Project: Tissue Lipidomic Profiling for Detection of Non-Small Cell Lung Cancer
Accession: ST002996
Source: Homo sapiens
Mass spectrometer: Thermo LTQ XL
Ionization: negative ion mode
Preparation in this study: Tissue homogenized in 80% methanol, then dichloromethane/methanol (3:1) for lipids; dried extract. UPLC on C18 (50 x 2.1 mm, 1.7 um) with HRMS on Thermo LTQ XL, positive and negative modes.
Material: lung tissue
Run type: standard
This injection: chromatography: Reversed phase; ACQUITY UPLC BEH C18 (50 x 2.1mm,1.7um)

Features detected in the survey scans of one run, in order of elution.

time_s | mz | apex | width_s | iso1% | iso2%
216 | 707.1844 | 2.2e4 | 27 | - | -
216 | 221.0297 | 2.1e4 | 11 | - | -
216 | 294.0349 | 2.1e4 | 28 | - | -
216 | 206.0715 | 2.0e4 | 6 | - | -
216 | 185.0351 | 1.8e4 | 13 | - | -
217 | 215.8374 | 4.8e4 | 34 | - | -
217 | 166.0403 | 3.1e4 | 45 | - | -
217 | 528.0859 | 2.6e4 | 16 | - | -
217 | 465.3052 | 2.4e4 | 47 | - | -
217 | 123.0552 | 2.0e4 | 8 | - | -
217 | 238.0732 | 2.0e4 | 8 | - | -
217 | 158.0715 | 2.0e4 | 12 | - | -
218 | 327.0713 | 3.1e4 | 20 | - | -
218 | 326.8660 | 2.7e4 | 27 | - | -
218 | 548.1501 | 2.7e4 | 47 | - | -
218 | 150.9820 | 2.4e4 | 13 | - | -
218 | 396.8915 | 2.3e4 | 11 | - | -
218 | 392.9306 | 2.3e4 | 24 | - | -
218 | 683.2262 | 2.0e4 | 6 | - | -
218 | 493.2430 | 2.0e4 | 25 | - | -
218 | 216.0310 | 1.8e4 | 8 | - | -
220 | 615.1342 | 3.8e4 | 48 | - | -
220 | 352.9536 | 3.1e4 | 49 | - | -
220 | 150.0300 | 3.0e4 | 33 | - | -
220 | 345.0620 | 2.7e4 | 54 | - | -
220 | 255.0724 | 2.6e4 | 7 | - | -
220 | 158.8923 | 2.4e4 | 47 | - | -
220 | 219.0089 | 2.3e4 | 9 | - | -
220 | 250.9650 | 2.1e4 | 22 | - | -
220 | 205.0513 | 1.7e4 | 11 | - | -
220 | 215.0929 | 1.6e4 | 9 | - | -
221 | 182.9880 | 3.2e4 | 54 | - | -
221 | 310.0899 | 2.4e4 | 8 | - | -
221 | 337.2060 | 2.2e4 | 14 | - | -
221 | 134.0461 | 2.0e4 | 16 | - | -
221 | 187.0144 | 2.0e4 | 12 | - | -
221 | 117.0197 | 2.0e4 | 7 | - | -
222 | 435.0449 | 3.3e4 | 48 | - | -
222 | 118.0286 | 2.7e4 | 185 | - | -
222 | 171.1019 | 2.5e4 | 12 | - | -
222 | 188.8871 | 2.3e4 | 15 | - | -
222 | 125.0232 | 2.3e4 | 11 | - | -
222 | 487.0268 | 2.1e4 | 12 | - | -
222 | 255.9295 | 1.8e4 | 8 | - | -
223 | 271.2284 | 3.4e4 | 54 | - | -
223 | 1079.6382 | 3.0e4 | 46 | - | -
223 | 258.9518 | 2.6e4 | 65 | - | -
223 | 357.0994 | 2.6e4 | 6 | - | -
223 | 124.9981 | 2.3e4 | 47 | - | -
223 | 182.9207 | 2.2e4 | 14 | - | -
223 | 178.0615 | 2.0e4 | 11 | - | -
223 | 357.9530 | 2.0e4 | 27 | - | -
223 | 222.8779 | 2.0e4 | 12 | - | -
223 | 202.0619 | 1.9e4 | 16 | - | -
224 | 306.9382 | 3.7e4 | 50 | - | -
224 | 251.0230 | 3.3e4 | 34 | - | -
224 | 295.0476 | 3.1e4 | 24 | - | -
224 | 581.0514 | 3.1e4 | 84 | - | -
224 | 135.9699 | 2.6e4 | 13 | - | -
224 | 1107.6702 | 2.5e4 | 13 | - | -
224 | 291.0341 | 2.1e4 | 26 | - | -
224 | 285.9674 | 2.0e4 | 11 | - | -
224 | 333.9385 | 2.0e4 | 7 | - | -
224 | 191.0567 | 2.0e4 | 8 | - | -
226 | 206.0466 | 2.5e4 | 12 | - | -
226 | 187.0373 | 2.3e4 | 9 | - | -
227 | 247.8100 | 2.6e4 | 18 | - | -
227 | 221.0821 | 2.4e4 | 22 | - | -
227 | 427.1300 | 2.1e4 | 9 | - | -
228 | 193.0513 | 2.8e4 | 85 | - | -
228 | 234.1581 | 2.6e4 | 41 | - | -
228 | 212.0573 | 2.4e4 | 7 | - | -
228 | 161.8932 | 2.4e4 | 40 | - | -
228 | 222.0782 | 1.9e4 | 11 | - | -
229 | 729.5365 | 3.4e4 | 41 | - | -
229 | 262.9786 | 3.3e4 | 68 | - | -
229 | 324.8691 | 3.3e4 | 75 | - | -
229 | 185.9682 | 2.9e4 | 21 | - | -
229 | 219.0518 | 2.6e4 | 26 | - | -
229 | 558.9248 | 2.1e4 | 8 | - | -
230 | 295.0131 | 3.0e4 | 112 | - | -
230 | 125.0345 | 2.7e4 | 21 | - | -
230 | 170.0463 | 2.7e4 | 125 | - | -
230 | 226.9659 | 2.7e4 | 19 | - | -
230 | 707.1842 | 2.6e4 | 55 | - | -
230 | 169.0863 | 1.7e4 | 13 | - | -
231 | 257.8424 | 2.7e4 | 40 | - | -
231 | 471.0778 | 2.7e4 | 9 | - | -
231 | 215.0571 | 2.4e4 | 8 | - | -
231 | 307.0671 | 1.9e4 | 6 | - | -
231 | 201.1128 | 1.9e4 | 14 | - | -
233 | 143.0353 | 4.8e4 | 35 | - | -
233 | 181.0623 | 4.2e4 | 18 | - | -
233 | 153.0184 | 3.3e4 | 31 | - | -
233 | 216.9970 | 2.1e4 | 19 | - | -
233 | 440.8891 | 2.1e4 | 11 | - | -
233 | 343.0664 | 1.9e4 | 13 | - | -
234 | 435.0762 | 3.0e4 | 11 | - | -
234 | 142.0499 | 2.4e4 | 9 | - | -
234 | 205.9185 | 2.3e4 | 6 | - | -
235 | 125.8990 | 3.5e4 | 29 | - | -
235 | 218.9820 | 3.1e4 | 54 | - | -
235 | 356.9516 | 3.0e4 | 29 | - | -
235 | 189.0411 | 2.8e4 | 9 | - | -
235 | 164.8947 | 2.7e4 | 28 | - | -
235 | 173.0350 | 2.2e4 | 7 | - | -
235 | 298.9577 | 2.2e4 | 16 | - | -
235 | 295.9662 | 2.0e4 | 19 | - | -
235 | 290.0396 | 1.9e4 | 22 | - | -
236 | 145.0507 | 4.8e4 | 5 | - | -
236 | 591.0779 | 4.0e4 | 21 | - | -
236 | 487.0270 | 3.5e4 | 151 | - | -
236 | 195.0301 | 2.4e4 | 21 | - | -
236 | 202.0618 | 2.3e4 | 8 | - | -
236 | 392.9302 | 1.6e4 | 7 | - | -
237 | 183.0041 | 2.9e4 | 42 | - | -
237 | 331.9726 | 2.8e4 | 22 | - | -
237 | 213.0415 | 2.8e4 | 16 | - | -
237 | 221.0467 | 2.6e4 | 18 | - | -
237 | 683.2261 | 2.4e4 | 8 | - | -
237 | 266.0398 | 2.2e4 | 21 | - | -
237 | 124.0141 | 1.7e4 | 7 | - | -
237 | 507.1120 | 1.6e4 | 6 | - | -
238 | 127.0025 | 3.4e4 | 74 | - | -
238 | 193.0293 | 3.4e4 | 45 | - | -
238 | 148.0143 | 2.7e4 | 13 | - | -
238 | 150.0300 | 2.7e4 | 42 | - | -
238 | 166.0502 | 1.7e4 | 8 | - | -
240 | 140.0343 | 3.8e4 | 110 | - | -
240 | 248.9732 | 2.6e4 | 9 | - | -
240 | 259.9339 | 2.5e4 | 21 | - | -
240 | 250.9648 | 2.4e4 | 14 | - | -
240 | 198.0667 | 2.4e4 | 45 | - | -
240 | 383.3536 | 2.2e4 | 25 | - | -
240 | 396.1128 | 2.1e4 | 8 | - | -
240 | 257.9683 | 1.7e4 | 13 | - | -
241 | 446.9063 | 3.5e4 | 12 | - | -
241 | 135.0441 | 3.2e4 | 24 | - | -
241 | 201.0774 | 2.5e4 | 12 | - | -
241 | 204.9400 | 2.5e4 | 14 | - | -
241 | 300.9027 | 1.8e4 | 11 | - | -
241 | 219.9839 | 1.5e4 | 11 | - | -
242 | 145.0508 | 5.6e4 | 8 | - | -
242 | 220.0624 | 3.2e4 | 44 | - | -
242 | 188.8871 | 3.0e4 | 33 | - | -
242 | 102.9555 | 2.9e4 | 20 | - | -
242 | 208.0624 | 2.9e4 | 183 | - | -
242 | 226.9659 | 2.1e4 | 6 | - | -
242 | 437.0421 | 2.1e4 | 11 | - | -
243 | 236.1053 | 2.9e4 | 51 | - | -
243 | 163.0393 | 2.8e4 | 58 | - | -
243 | 205.9185 | 2.5e4 | 13 | - | -
243 | 170.0716 | 2.2e4 | 16 | - | -
243 | 181.1377 | 2.1e4 | 14 | - | -
243 | 254.0139 | 2.1e4 | 11 | - | -
243 | 280.9897 | 2.0e4 | 12 | - | -
243 | 253.0443 | 1.9e4 | 25 | - | -
243 | 222.0779 | 1.8e4 | 13 | - | -
244 | 175.9588 | 3.1e4 | 12 | - | -
244 | 196.0511 | 2.5e4 | 46 | - | -
244 | 158.0814 | 2.4e4 | 16 | - | -
244 | 212.0572 | 2.0e4 | 13 | - | -
244 | 117.0197 | 1.9e4 | 13 | - | -
244 | 360.9544 | 1.9e4 | 9 | - | -
244 | 307.0670 | 1.9e4 | 14 | - | -
246 | 524.0932 | 2.7e4 | 27 | - | -
246 | 255.0723 | 2.5e4 | 21 | - | -
246 | 212.0462 | 2.4e4 | 19 | - | -
246 | 134.0462 | 2.2e4 | 12 | - | -
247 | 181.0623 | 3.9e4 | 8 | - | -
247 | 134.8936 | 2.5e4 | 65 | - | -
247 | 442.9978 | 2.5e4 | 15 | - | -
247 | 205.0514 | 2.4e4 | 15 | - | -
247 | 298.0038 | 2.0e4 | 11 | - | -
248 | 479.0606 | 5.0e4 | 28 | - | -
248 | 191.0457 | 3.9e4 | 186 | - | -
248 | 292.0555 | 3.8e4 | 275 | - | -
248 | 187.8604 | 3.7e4 | 21 | - | -
248 | 548.1503 | 3.5e4 | 71 | - | -
248 | 201.0414 | 3.1e4 | 57 | - | -
248 | 206.0467 | 2.7e4 | 9 | - | -
248 | 607.0446 | 2.7e4 | 14 | - | -
248 | 323.0598 | 2.0e4 | 15 | - | -
248 | 427.1294 | 1.9e4 | 7 | - | -
249 | 145.0507 | 5.5e4 | 7 | - | -
249 | 154.0401 | 2.8e4 | 27 | - | -
249 | 369.1213 | 2.7e4 | 15 | - | -
249 | 294.9534 | 2.6e4 | 13 | - | -
249 | 221.0298 | 2.1e4 | 14 | - | -
249 | 310.1319 | 1.6e4 | 7 | - | -
250 | 406.1097 | 5.8e4 | 256 | - | -
250 | 157.0399 | 3.6e4 | 55 | - | -
250 | 355.9527 | 3.4e4 | 97 | - | -
250 | 235.0626 | 3.2e4 | 155 | - | -
250 | 307.1456 | 2.4e4 | 13 | - | -
251 | 280.9972 | 3.2e4 | 22 | - | -
251 | 206.0716 | 2.5e4 | 25 | - | -
251 | 331.9728 | 2.3e4 | 7 | - | -
251 | 391.0049 | 2.0e4 | 9 | - | -
251 | 144.0656 | 1.8e4 | 11 | - | -
253 | 208.0624 | 2.6e4 | 19 | - | -
253 | 135.0303 | 2.2e4 | 7 | - | -
253 | 285.9674 | 2.2e4 | 12 | - | -
254 | 212.9105 | 3.1e4 | 55 | - | -
254 | 534.9236 | 3.0e4 | 37 | - | -
254 | 187.0255 | 3.0e4 | 75 | - | -
254 | 143.0704 | 3.0e4 | 28 | - | -
254 | 254.0140 | 2.5e4 | 13 | - | -
254 | 205.0251 | 2.5e4 | 26 | - | -
254 | 145.0860 | 2.2e4 | 11 | - | -
254 | 187.0373 | 2.1e4 | 29 | - | -
254 | 191.0568 | 1.9e4 | 11 | - | -
255 | 290.0398 | 3.2e4 | 12 | - | -
255 | 178.9930 | 3.0e4 | 55 | - | -
255 | 291.0340 | 2.6e4 | 32 | - | -
255 | 125.0232 | 2.5e4 | 11 | - | -
255 | 135.9700 | 2.2e4 | 13 | - | -
255 | 129.0124 | 2.0e4 | 11 | - | -
255 | 142.0500 | 1.9e4 | 7 | - | -
255 | 178.9482 | 1.9e4 | 15 | - | -
256 | 458.1103 | 3.6e4 | 127 | - | -
256 | 537.1082 | 3.0e4 | 82 | - | -
256 | 295.0823 | 2.8e4 | 21 | - | -
256 | 309.1744 | 2.8e4 | 85 | - | -
256 | 340.2036 | 2.6e4 | 8 | - | -
256 | 337.2060 | 1.9e4 | 7 | - | -
257 | 174.0013 | 4.3e4 | 195 | - | -
257 | 216.0072 | 3.1e4 | 38 | - | -
257 | 247.8099 | 2.8e4 | 28 | - | -
257 | 147.0298 | 2.5e4 | 19 | - | -
257 | 215.0571 | 2.5e4 | 20 | - | -
257 | 326.8661 | 2.5e4 | 33 | - | -
257 | 158.0715 | 2.4e4 | 8 | - | -
257 | 225.0614 | 2.3e4 | 11 | - | -
257 | 514.8938 | 2.1e4 | 16 | - | -
257 | 151.0391 | 1.8e4 | 5 | - | -
259 | 112.9884 | 5.6e4 | 40 | - | -
259 | 743.5520 | 4.6e4 | 144 | - | -
259 | 446.9065 | 3.4e4 | 59 | - | -
259 | 213.0777 | 2.7e4 | 8 | - | -
259 | 295.0131 | 2.7e4 | 11 | - | -
259 | 325.9557 | 2.5e4 | 25 | - | -
259 | 109.9984 | 2.3e4 | 13 | - | -
259 | 183.0040 | 2.2e4 | 15 | - | -
260 | 306.9196 | 3.4e4 | 9 | - | -
260 | 248.9731 | 2.9e4 | 11 | - | -
260 | 204.0298 | 2.4e4 | 33 | - | -
260 | 217.8357 | 2.2e4 | 15 | - | -
260 | 647.0635 | 1.8e4 | 9 | - | -
260 | 144.0444 | 1.6e4 | 9 | - | -
261 | 219.0517 | 2.6e4 | 29 | - | -
261 | 249.0787 | 2.5e4 | 14 | - | -
261 | 383.3538 | 2.4e4 | 13 | - | -
261 | 184.8891 | 2.0e4 | 8 | - | -
261 | 201.0774 | 2.0e4 | 19 | - | -
261 | 179.0456 | 1.6e4 | 9 | - | -
262 | 323.0600 | 2.4e4 | 13 | - | -
263 | 143.0352 | 4.7e4 | 16 | - | -
263 | 185.9682 | 3.3e4 | 35 | - | -
263 | 187.0143 | 2.6e4 | 58 | - | -
263 | 227.0573 | 2.4e4 | 18 | - | -
263 | 225.7959 | 2.2e4 | 12 | - | -
263 | 222.0781 | 2.0e4 | 9 | - | -
263 | 198.0667 | 1.9e4 | 8 | - | -
263 | 182.9880 | 1.8e4 | 7 | - | -
264 | 181.0624 | 3.9e4 | 13 | - | -
264 | 161.8932 | 2.5e4 | 8 | - | -
264 | 225.0778 | 2.2e4 | 24 | - | -
264 | 157.0861 | 1.7e4 | 11 | - | -
266 | 447.0705 | 4.7e4 | 44 | - | -
266 | 165.0298 | 3.0e4 | 22 | - | -
266 | 168.0560 | 3.0e4 | 18 | - | -
266 | 185.0350 | 2.3e4 | 9 | - | -
266 | 186.1128 | 2.3e4 | 18 | - | -
266 | 363.0105 | 2.2e4 | 18 | - | -
266 | 202.0619 | 2.0e4 | 7 | - | -
266 | 357.9534 | 1.9e4 | 13 | - | -
266 | 192.8898 | 1.7e4 | 8 | - | -
267 | 213.0415 | 2.8e4 | 35 | - | -
267 | 158.8922 | 2.5e4 | 7 | - | -
267 | 191.0567 | 2.5e4 | 12 | - | -
267 | 258.9517 | 2.5e4 | 29 | - | -
267 | 142.0499 | 2.4e4 | 14 | - | -
267 | 234.0784 | 2.3e4 | 11 | - | -
267 | 290.0398 | 1.9e4 | 11 | - | -
268 | 362.9416 | 3.3e4 | 20 | - | -
268 | 153.0184 | 2.9e4 | 7 | - | -
268 | 226.0368 | 2.4e4 | 26 | - | -
268 | 169.0863 | 2.3e4 | 39 | - | -
268 | 166.0403 | 2.2e4 | 18 | - | -
268 | 607.0418 | 2.1e4 | 15 | - | -
268 | 333.9387 | 2.1e4 | 27 | - | -
268 | 203.0600 | 2.0e4 | 9 | - | -
268 | 169.0149 | 1.5e4 | 14 | - | -
269 | 538.1142 | 5.3e4 | 192 | - | -
269 | 700.9092 | 3.4e4 | 65 | - | -
269 | 392.9306 | 2.8e4 | 25 | - | -
269 | 1079.6372 | 2.7e4 | 12 | - | -
269 | 204.9400 | 2.6e4 | 46 | - | -
269 | 206.0467 | 2.6e4 | 13 | - | -
269 | 409.0847 | 2.0e4 | 18 | - | -
270 | 415.1100 | 2.0e4 | 7 | - | -
271 | 112.9512 | 3.3e4 | 112 | - | -
271 | 357.0989 | 2.8e4 | 26 | - | -
271 | 295.9664 | 2.6e4 | 19 | - | -
271 | 181.0044 | 2.5e4 | 32 | - | -
271 | 250.9648 | 2.2e4 | 20 | - | -
271 | 187.0507 | 2.0e4 | 9 | - | -
271 | 218.0467 | 1.8e4 | 11 | - | -
273 | 220.0486 | 4.4e4 | 24 | - | -
273 | 435.0763 | 3.1e4 | 82 | - | -
273 | 591.0775 | 2.9e4 | 65 | - | -
273 | 215.0570 | 2.4e4 | 7 | - | -
273 | 379.1022 | 2.0e4 | 8 | - | -
274 | 151.0504 | 2.8e4 | 107 | - | -
274 | 427.1293 | 2.4e4 | 9 | - | -
274 | 331.0667 | 2.2e4 | 14 | - | -
274 | 178.0615 | 2.2e4 | 26 | - | -
274 | 518.9899 | 2.2e4 | 11 | - | -
274 | 208.0722 | 2.1e4 | 9 | - | -
274 | 253.0445 | 2.1e4 | 13 | - | -
274 | 222.0781 | 2.1e4 | 8 | - | -
274 | 338.9950 | 1.8e4 | 6 | - | -
275 | 149.0234 | 3.4e4 | 29 | - | -
275 | 250.0447 | 3.2e4 | 108 | - | -
275 | 729.5366 | 2.9e4 | 28 | - | -
275 | 222.8779 | 2.8e4 | 9 | - | -
275 | 225.0614 | 2.7e4 | 7 | - | -
275 | 175.0505 | 2.6e4 | 26 | - | -
275 | 125.0233 | 2.2e4 | 13 | - | -
275 | 223.0454 | 2.1e4 | 46 | - | -
275 | 327.9217 | 2.0e4 | 7 | - | -
275 | 199.0971 | 1.9e4 | 6 | - | -
275 | 245.0709 | 1.7e4 | 11 | - | -
275 | 195.0300 | 1.6e4 | 12 | - | -
276 | 228.0805 | 3.3e4 | 107 | - | -
276 | 325.9559 | 2.6e4 | 42 | - | -
276 | 257.9546 | 2.3e4 | 11 | - | -
276 | 547.0481 | 1.8e4 | 6 | - | -
277 | 164.8353 | 3.9e4 | 40 | - | -
277 | 295.0823 | 2.8e4 | 18 | - | -
277 | 151.0392 | 2.8e4 | 15 | - | -
277 | 471.0774 | 2.7e4 | 11 | - | -
279 | 143.0349 | 4.0e4 | 9 | - | -
279 | 539.0548 | 3.0e4 | 9 | - | -
279 | 357.9532 | 2.9e4 | 9 | - | -
279 | 289.0124 | 2.7e4 | 18 | - | -
279 | 226.9659 | 2.5e4 | 27 | - | -
279 | 129.0124 | 2.3e4 | 22 | - | -
279 | 301.0850 | 2.2e4 | 19 | - | -
279 | 220.0624 | 2.1e4 | 8 | - | -
279 | 505.0994 | 2.1e4 | 20 | - | -
279 | 135.9699 | 2.0e4 | 18 | - | -
279 | 266.0399 | 2.0e4 | 15 | - | -
279 | 222.0418 | 2.0e4 | 21 | - | -
280 | 948.1819 | 4.6e4 | 5 | - | -
280 | 172.9405 | 4.2e4 | 106 | - | -
280 | 158.0715 | 3.9e4 | 6 | - | -
280 | 947.1796 | 3.8e4 | 7 | - | -
280 | 308.0406 | 2.6e4 | 122 | - | -
280 | 103.0387 | 2.3e4 | 39 | - | -
280 | 227.0574 | 1.9e4 | 14 | - | -
281 | 278.0935 | 2.0e4 | 16 | - | -
281 | 138.0284 | 1.9e4 | 9 | - | -
282 | 675.5685 | 4.2e4 | 9 | - | -
282 | 159.0192 | 3.6e4 | 32 | - | -
282 | 197.0826 | 1.8e4 | 11 | - | -
282 | 373.1416 | 1.8e4 | 7 | - | -
283 | 181.0623 | 4.1e4 | 9 | - | -
283 | 150.9819 | 2.4e4 | 12 | - | -
283 | 259.9340 | 2.2e4 | 14 | - | -
283 | 130.0499 | 1.9e4 | 18 | - | -
283 | 182.9208 | 1.8e4 | 16 | - | -
284 | 469.9869 | 4.0e4 | 21 | - | -
284 | 514.8934 | 2.0e4 | 13 | - | -
284 | 327.0716 | 2.0e4 | 7 | - | -
284 | 243.1796 | 1.8e4 | 8 | - | -
286 | 221.0822 | 3.1e4 | 37 | - | -
286 | 439.0769 | 2.9e4 | 25 | - | -
286 | 190.0618 | 2.5e4 | 37 | - | -
286 | 253.0203 | 2.4e4 | 14 | - | -
286 | 201.0413 | 1.8e4 | 7 | - | -
286 | 767.5319 | 1.7e4 | 8 | - | -
287 | 470.0251 | 3.9e4 | 126 | - | -
287 | 415.1100 | 2.0e4 | 13 | - | -
288 | 615.1342 | 3.6e4 | 100 | - | -
288 | 199.8494 | 3.3e4 | 26 | - | -
288 | 683.2268 | 2.8e4 | 13 | - | -
288 | 182.9880 | 2.1e4 | 25 | - | -
288 | 340.2040 | 1.9e4 | 8 | - | -
288 | 294.9531 | 1.7e4 | 9 | - | -
288 | 234.1580 | 1.7e4 | 6 | - | -
289 | 143.0351 | 4.7e4 | 19 | - | -
289 | 531.1746 | 4.2e4 | 16 | - | -
289 | 216.9971 | 3.1e4 | 15 | - | -
289 | 383.3537 | 2.8e4 | 16 | - | -
290 | 455.0619 | 3.5e4 | 72 | - | -
290 | 147.0298 | 2.8e4 | 18 | - | -
290 | 124.9981 | 2.7e4 | 15 | - | -
290 | 204.0299 | 2.7e4 | 31 | - | -
